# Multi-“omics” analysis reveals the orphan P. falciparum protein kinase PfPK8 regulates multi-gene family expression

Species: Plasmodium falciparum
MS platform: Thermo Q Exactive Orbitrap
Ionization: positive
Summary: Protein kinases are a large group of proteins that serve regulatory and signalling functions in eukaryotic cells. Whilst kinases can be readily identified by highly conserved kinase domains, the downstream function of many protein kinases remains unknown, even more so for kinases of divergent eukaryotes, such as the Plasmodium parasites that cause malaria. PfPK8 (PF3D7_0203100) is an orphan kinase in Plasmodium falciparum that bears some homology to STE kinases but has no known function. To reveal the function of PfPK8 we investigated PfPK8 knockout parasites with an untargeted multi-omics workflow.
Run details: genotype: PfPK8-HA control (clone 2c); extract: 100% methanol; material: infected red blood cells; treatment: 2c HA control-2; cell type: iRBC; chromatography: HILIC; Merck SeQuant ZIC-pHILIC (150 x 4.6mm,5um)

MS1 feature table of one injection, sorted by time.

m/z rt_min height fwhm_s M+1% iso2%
88.287 3.64 3.6e5 9 - -
828.572 3.64 3.2e5 15 - -
90.618 3.64 2.8e5 6 - -
624.507 3.64 2.5e5 9 - -
815.688 3.64 2.0e5 10 - -
198.141 3.64 1.1e5 9 - -
86.171 3.64 1.1e5 8 - -
563.502 3.66 5.1e5 9 - -
721.500 3.66 2.9e5 9 - -
90.506 3.67 4.4e5 6 - -
550.491 3.67 2.6e5 14 - -
1001.758 3.67 2.5e5 11 - -
735.512 3.67 2.1e5 13 - -
806.590 3.67 1.3e5 8 - -
87.616 3.69 1.1e6 16 - -
779.563 3.69 9.6e5 16 - -
85.284 3.69 7.5e5 11 - -
87.727 3.69 5.0e5 11 - -
87.392 3.69 4.1e5 6 - -
85.060 3.69 3.9e5 10 - -
1057.821 3.69 3.0e5 14 - -
629.547 3.69 2.7e5 7 - -
592.537 3.69 2.7e5 14 - -
90.393 3.69 2.6e5 7 - -
598.491 3.69 2.6e5 17 - -
90.282 3.70 5.5e5 8 - -
834.525 3.70 5.0e5 14 - -
746.504 3.70 4.4e5 12 - -
809.515 3.70 3.6e5 6 - -
826.557 3.70 3.4e5 10 - -
93.173 3.70 1.3e5 8 - -
92.949 3.70 1.2e5 8 - -
88.399 3.70 1.1e5 15 - -
798.531 3.72 5.2e5 17 - -
589.518 3.72 4.8e5 14 59 -
1031.806 3.74 1.1e6 10 - -
1005.790 3.74 9.3e5 11 45 -
579.525 3.74 8.3e5 17 - -
879.577 3.74 8.2e5 12 - -
905.592 3.74 5.8e5 15 - -
692.522 3.74 5.1e5 13 33 -
1059.837 3.74 3.8e5 7 35 -
877.562 3.74 3.3e5 7 - -
928.590 3.74 3.1e5 4 - -
1074.307 3.74 2.7e5 5 - -
1026.770 3.75 7.8e5 11 54 -
808.511 3.75 7.7e5 12 - -
1054.801 3.75 6.6e5 9 46 -
591.534 3.75 6.4e5 17 - -
1056.816 3.75 6.4e5 10 - -
1000.755 3.75 5.2e5 9 - -
1052.786 3.75 4.7e5 8 - -
853.561 3.75 4.4e5 6 - -
853.249 3.75 3.6e5 10 - -
92.801 3.75 3.1e5 7 - -
595.528 3.75 3.0e5 7 - -
850.546 3.75 1.8e5 7 - -
856.581 3.75 1.6e5 6 - -
87.503 3.75 1.6e5 14 - -
90.058 3.75 1.3e5 11 - -
778.237 3.77 4.0e5 12 - -
999.291 3.77 3.0e5 15 - -
1032.816 3.78 1.0e6 12 70 -
902.575 3.78 9.4e5 12 58 -
930.604 3.78 6.4e5 15 81 -
1058.831 3.78 5.2e5 7 - -
92.690 3.78 4.1e5 6 - -
1042.222 3.78 4.1e5 10 - -
760.512 3.80 1.3e6 11 48 -
1004.787 3.80 1.3e6 14 - -
656.524 3.80 1.3e6 10 39 -
606.553 3.80 1.2e6 19 28 -
1002.770 3.80 1.0e6 10 59 -
986.253 3.80 9.5e5 13 56 -
1194.817 3.80 9.0e5 12 77 -
894.187 3.80 8.3e5 9 83 93
876.558 3.80 8.2e5 10 - -
865.578 3.80 7.9e5 16 - -
596.526 3.80 7.4e5 7 - -
1029.790 3.80 7.0e5 11 - -
852.559 3.80 7.0e5 12 - -
822.165 3.80 6.9e5 9 54 -
549.486 3.80 6.9e5 15 - -
699.502 3.80 6.4e5 11 - -
863.564 3.80 6.4e5 14 63 -
969.206 3.80 5.9e5 9 89 58
925.272 3.80 5.8e5 12 87 -
968.203 3.80 5.5e5 5 - -
758.497 3.80 5.3e5 7 - -
997.301 3.80 4.8e5 5 - -
566.212 3.80 4.3e5 5 - -
876.798 3.80 4.0e5 5 - -
864.266 3.80 3.9e5 6 - -
92.802 3.80 3.4e5 6 - -
1073.305 3.80 2.4e5 7 - -
684.142 3.80 2.3e5 10 - -
749.149 3.80 2.0e5 6 - -
101.026 3.80 2.0e5 10 - -
92.913 3.80 1.9e5 10 - -
100.915 3.80 1.8e5 8 - -
